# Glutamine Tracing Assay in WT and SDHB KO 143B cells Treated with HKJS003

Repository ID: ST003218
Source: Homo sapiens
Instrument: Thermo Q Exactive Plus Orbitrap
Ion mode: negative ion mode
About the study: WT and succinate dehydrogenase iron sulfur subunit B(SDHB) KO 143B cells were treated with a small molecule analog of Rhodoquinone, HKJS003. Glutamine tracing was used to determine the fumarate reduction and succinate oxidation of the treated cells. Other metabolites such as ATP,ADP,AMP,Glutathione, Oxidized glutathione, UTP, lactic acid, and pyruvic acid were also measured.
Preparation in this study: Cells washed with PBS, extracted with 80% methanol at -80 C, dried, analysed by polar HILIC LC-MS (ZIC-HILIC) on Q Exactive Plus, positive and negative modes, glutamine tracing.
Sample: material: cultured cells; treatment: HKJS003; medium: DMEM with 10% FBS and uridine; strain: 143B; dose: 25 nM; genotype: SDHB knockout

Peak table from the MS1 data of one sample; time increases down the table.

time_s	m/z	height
580	87.039	7.3e4
580	428.857	5.9e4
580	241.987	5.7e4
580	90.018	5.5e4
580	240.984	5.4e4
580	241.994	5.1e4
580	280.046	5.0e4
580	503.058	4.6e4
580	275.022	2.2e5
580	429.021	1.3e5
580	278.032	1.1e5
580	282.052	6.8e4
580	447.818	4.7e4
581	276.980	3.4e5
581	98.973	2.7e5
581	283.049	2.4e5
581	232.990	1.6e5
581	278.975	1.4e5
581	96.976	1.4e5
581	374.957	1.2e5
581	278.039	1.2e5
581	96.938	8.8e4
581	154.050	8.8e4
581	234.985	7.9e4
581	178.939	7.9e4
581	196.950	7.9e4
581	288.132	7.2e4
581	277.978	7.0e4
581	274.026	6.6e4
581	376.952	5.0e4
581	380.945	4.7e4
581	237.980	4.6e4
581	478.922	4.5e4
581	319.037	3.4e5
582	238.977	1.4e5
582	534.805	1.0e5
582	153.091	6.8e4
582	119.072	4.7e4
582	430.025	4.7e4
584	158.924	2.4e5
584	150.979	1.4e5
584	260.125	1.1e5
584	610.800	1.0e5
584	133.024	9.7e4
584	322.986	8.2e4
584	129.031	8.2e4
584	133.064	8.0e4
584	510.860	7.3e4
584	113.060	6.1e4
584	472.934	6.1e4
584	532.843	5.9e4
584	230.991	5.7e4
584	200.173	5.0e4
584	316.869	4.9e4
584	307.026	4.5e4
584	474.813	5.1e4
584	302.147	4.6e4
585	495.183	3.4e5
585	225.061	1.6e5
585	436.828	1.1e5
585	165.018	1.0e5
585	131.044	8.6e4
585	117.019	8.3e4
585	364.945	7.4e4
585	117.074	4.9e4
587	509.198	2.1e5
587	198.917	1.4e5
587	313.116	1.2e5
587	454.839	8.6e4
587	145.086	7.6e4
587	144.110	6.1e4
587	246.968	5.7e4
588	467.151	1.3e5
588	434.865	9.8e4
588	269.916	8.3e4
588	176.889	6.0e4
588	341.196	5.6e4
588	96.938	5.5e4
588	314.113	8.1e4
588	277.034	5.8e4
590	194.900	2.4e5
590	170.996	1.5e5
590	203.067	1.5e5
590	387.010	1.0e5
590	96.976	9.4e4
590	265.148	8.4e4
590	173.118	7.8e4
590	154.050	6.7e4
590	326.935	5.6e4
590	130.050	5.5e4
590	136.949	5.4e4
590	395.130	1.1e5
590	356.862	6.6e4
591	437.177	2.3e5
591	133.991	1.7e5
591	136.990	1.5e5
591	198.893	1.4e5
591	314.880	1.2e5
591	208.084	8.3e4
591	101.018	6.1e4
